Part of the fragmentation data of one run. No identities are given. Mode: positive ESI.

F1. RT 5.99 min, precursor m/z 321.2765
mz,intensity
127.0719,6
139.0705,3
209.1506,100
210.1523,14
321.2776,11

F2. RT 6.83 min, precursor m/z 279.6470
mz,intensity
104.1068,35
112.9911,16
124.9995,18
131.0016,21
149.0102,17
172.9506,23
180.9561,25
184.0733,100
198.9673,34
216.9770,32

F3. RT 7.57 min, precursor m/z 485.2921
mz,intensity
98.9833,3
173.0210,5
310.3118,16
311.3141,5
341.3058,100
342.3083,33
343.3020,4
485.2895,11

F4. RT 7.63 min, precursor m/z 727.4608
mz,intensity
184.0761,9
727.4617,100

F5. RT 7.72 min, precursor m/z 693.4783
mz,intensity
184.0723,2
513.3591,2
693.4770,100

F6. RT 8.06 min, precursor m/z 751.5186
mz,intensity
184.0730,6
323.4474,1
749.3868,2
751.5199,100

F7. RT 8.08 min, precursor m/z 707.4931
mz,intensity
184.0721,3
291.2289,1
707.4927,100

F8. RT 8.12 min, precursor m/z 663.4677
mz,intensity
133.0880,2
184.0715,7
247.2028,2
291.2342,2
622.0327,7
663.4667,100

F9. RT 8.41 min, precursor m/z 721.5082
mz,intensity
184.0740,7
721.5087,100

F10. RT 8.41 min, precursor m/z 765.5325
mz,intensity
184.0724,81
185.0784,4
762.6039,5
763.6073,7
765.5347,100

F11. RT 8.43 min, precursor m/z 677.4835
mz,intensity
133.0859,1
184.0740,21
185.0764,1
677.4823,100

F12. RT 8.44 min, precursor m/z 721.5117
mz,intensity
184.0727,11
721.5079,100

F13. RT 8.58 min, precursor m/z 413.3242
mz,intensity
124.9982,4
163.0210,4
184.0728,4
339.2220,12
340.2221,6
341.2314,4
357.2363,6
359.2507,4
413.3252,100

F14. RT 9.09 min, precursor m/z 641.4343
mz,intensity
184.0729,4
389.2520,3
639.4020,6
641.4371,100

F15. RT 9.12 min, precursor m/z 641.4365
mz,intensity
184.0725,3
641.4361,100

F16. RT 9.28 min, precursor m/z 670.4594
mz,intensity
184.0734,3
667.4119,7
670.4579,100

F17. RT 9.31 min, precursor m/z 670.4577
mz,intensity
117.0940,3
184.0763,3
283.2649,3
667.4101,5
668.4062,4
670.4561,100

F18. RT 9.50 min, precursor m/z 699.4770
mz,intensity
184.0707,5
699.4777,100

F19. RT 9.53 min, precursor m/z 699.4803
mz,intensity
184.0733,7
699.4785,100

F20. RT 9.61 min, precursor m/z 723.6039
mz,intensity
184.0734,26
723.6033,100

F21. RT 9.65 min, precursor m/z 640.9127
mz,intensity
617.9124,10
639.4103,5
640.9099,100

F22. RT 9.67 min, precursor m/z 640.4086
mz,intensity
599.4244,4
617.4037,9
617.9069,6
640.4092,100

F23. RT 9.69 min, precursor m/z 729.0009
mz,intensity
184.0730,21
337.2763,3
339.2913,20
367.3224,4
729.0005,100

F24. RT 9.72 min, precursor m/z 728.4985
mz,intensity
117.0901,3
184.0739,8
307.2954,2
337.2744,3
339.2927,8
340.2902,2
362.2802,2
392.2893,2
728.5012,100

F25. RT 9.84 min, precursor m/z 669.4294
mz,intensity
184.0747,12
622.0276,5
646.4326,8
646.9335,5
667.4065,12
669.4319,100

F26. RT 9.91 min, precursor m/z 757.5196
mz,intensity
184.0734,100
185.0769,5
755.4524,2
757.5201,36

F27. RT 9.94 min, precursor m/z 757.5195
mz,intensity
184.0733,100
185.0768,5
755.4590,2
757.5204,57

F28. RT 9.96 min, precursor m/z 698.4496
mz,intensity
184.0733,19
185.0799,2
262.2531,5
337.2726,2
475.2883,2
675.4468,7
675.9310,4
676.4547,3
698.4525,100

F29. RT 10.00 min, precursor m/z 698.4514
mz,intensity
87.0426,2
184.0733,61
185.0733,4
262.2557,18
263.2592,3
337.2712,4
516.4857,3
675.4489,6
675.9630,3
698.4509,100

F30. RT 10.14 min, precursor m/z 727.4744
mz,intensity
184.0736,7
200.1264,1
337.2730,4
339.2905,4
475.2900,2
665.4678,1
704.4763,5
704.9705,3
705.4734,2
727.4706,100

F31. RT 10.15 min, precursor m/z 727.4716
mz,intensity
87.0444,2
184.0762,6
337.2681,4
339.2858,4
359.2004,3
392.2997,3
704.4720,5
704.9651,4
725.4404,3
727.4734,100

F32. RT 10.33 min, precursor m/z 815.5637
mz,intensity
184.0735,100
185.0775,6
812.6066,2
815.5628,75

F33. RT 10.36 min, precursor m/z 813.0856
mz,intensity
146.9823,6
184.0732,100
185.0765,6
605.5611,3
627.5350,5
751.5319,5
752.5307,2
810.6025,8

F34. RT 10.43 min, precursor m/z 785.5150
mz,intensity
184.0732,100
185.0769,4
785.5140,16

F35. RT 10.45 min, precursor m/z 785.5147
mz,intensity
184.0734,100
185.0758,3
785.5135,23

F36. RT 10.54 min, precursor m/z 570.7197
mz,intensity
174.0682,6
570.7161,100

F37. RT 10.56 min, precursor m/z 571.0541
mz,intensity
570.0508,5
570.3788,8
570.7183,79
571.0508,100
571.3857,65

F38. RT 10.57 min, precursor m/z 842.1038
mz,intensity
117.0905,39
146.9834,70
157.1165,32
175.1333,70
184.0776,100
389.2449,74
563.3799,51
679.4733,52
795.5374,36
838.6439,44

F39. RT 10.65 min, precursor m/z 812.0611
mz,intensity
146.9813,13
184.0727,100
185.0759,4
475.2976,4
533.3283,4
605.5573,6
627.5327,6
649.4117,4
751.5236,8
791.5254,4

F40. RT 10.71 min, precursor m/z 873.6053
mz,intensity
117.0941,2
184.0744,8
186.1230,3
505.3373,1
563.3742,2
575.5023,6
599.5150,1
621.4208,2
795.5539,2
873.6041,100

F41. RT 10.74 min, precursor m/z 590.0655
mz,intensity
310.3092,3
587.5483,6
590.0673,100

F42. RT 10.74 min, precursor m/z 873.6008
mz,intensity
117.0910,2
175.1324,2
184.0733,4
389.2594,1
447.2946,1
505.3386,1
575.5123,3
679.4555,2
737.5126,1
873.6031,100

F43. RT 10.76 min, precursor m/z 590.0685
mz,intensity
587.5511,10
590.0642,100

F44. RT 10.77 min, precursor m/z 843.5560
mz,intensity
184.0745,2
359.1979,2
475.2923,3
533.3340,3
591.3746,2
649.4169,2
650.4183,1
708.4655,1
841.0865,1
843.5554,100

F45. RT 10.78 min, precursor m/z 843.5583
mz,intensity
87.0452,2
417.2447,3
475.2879,2
533.3326,2
649.4174,2
707.4488,2
765.4972,2
820.5522,2
821.5560,2
843.5577,100

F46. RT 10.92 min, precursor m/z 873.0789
mz,intensity
184.0729,2
206.1360,2
475.2814,2
533.3246,2
591.3700,2
649.4165,2
765.5102,2
850.0550,2
870.6178,1
873.0781,100

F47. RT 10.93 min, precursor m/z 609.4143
mz,intensity
309.3333,2
310.3123,3
505.3324,3
607.5220,5
609.4127,100

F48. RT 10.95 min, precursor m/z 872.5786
mz,intensity
200.1227,2
417.2481,2
475.2872,2
533.3315,3
591.3678,2
649.4156,3
765.5078,2
849.5765,3
870.1032,2
872.5790,100

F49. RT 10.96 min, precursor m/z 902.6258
mz,intensity
117.0922,1
157.1201,1
175.1333,1
186.1237,1
331.2061,1
563.3808,2
621.4251,1
737.5161,2
873.0953,1
902.6248,100

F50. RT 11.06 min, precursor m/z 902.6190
mz,intensity
87.0448,2
417.2549,2
533.3273,1
601.5282,2
649.4155,2
707.4654,1
902.6166,100

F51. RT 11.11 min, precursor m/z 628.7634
mz,intensity
625.3932,5
628.7613,100

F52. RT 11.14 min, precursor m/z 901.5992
mz,intensity
87.0454,2
200.1204,2
229.1377,2
359.2189,2
417.2458,2
533.3284,2
649.4233,2
765.4993,2
899.6234,2
901.5980,100

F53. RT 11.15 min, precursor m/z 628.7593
mz,intensity
389.2504,3
513.2589,2
625.3207,3
625.3984,2
628.7596,100

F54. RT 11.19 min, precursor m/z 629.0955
mz,intensity
351.2272,1
380.2484,1
389.2543,1
438.2936,1
447.2837,1
505.3386,2
585.5244,2
626.4006,1
627.2837,1
629.0953,100

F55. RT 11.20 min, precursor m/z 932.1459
mz,intensity
186.1256,1
215.1456,1
447.3030,1
505.3453,1
621.4244,1
795.5396,1
930.6239,9
932.1476,100

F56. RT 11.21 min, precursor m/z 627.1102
mz,intensity
313.2078,11
389.2507,8
505.3424,8
542.0154,9
623.3808,11
624.0349,100
624.3824,27
625.0442,13
625.3016,12
625.3882,14

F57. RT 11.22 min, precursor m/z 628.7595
mz,intensity
351.2285,1
380.2479,1
389.2583,1
447.2929,2
467.3106,1
505.3353,1
621.4147,2
625.3130,1
625.3875,2
628.7606,100

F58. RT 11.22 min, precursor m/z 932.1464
mz,intensity
117.0905,2
235.1616,1
389.2590,1
447.3015,2
505.3329,2
563.3745,1
621.4136,1
929.6655,1
930.6208,24
932.1482,100

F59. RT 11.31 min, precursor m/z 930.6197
mz,intensity
200.1236,2
417.2475,1
475.2862,1
533.3335,2
591.3664,2
707.4507,2
908.1177,1
928.1354,1
928.6428,2
930.6208,100

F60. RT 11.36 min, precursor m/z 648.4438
mz,intensity
505.3410,4
648.4427,100

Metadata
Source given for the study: food metagenome
Acquired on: maXis
Study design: A large collection of diverse food and beverage samples analysed by untargeted LC-MS/MS under the Global FoodOmics protocol. The data are used to build a food chemical inventory and molecular family trees (Qemistree). There is no experimental intervention.
Material: beef 1
Method: dilution 5x
Data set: GFOP - subsets - Qemistree
Keywords: food, global foodomics
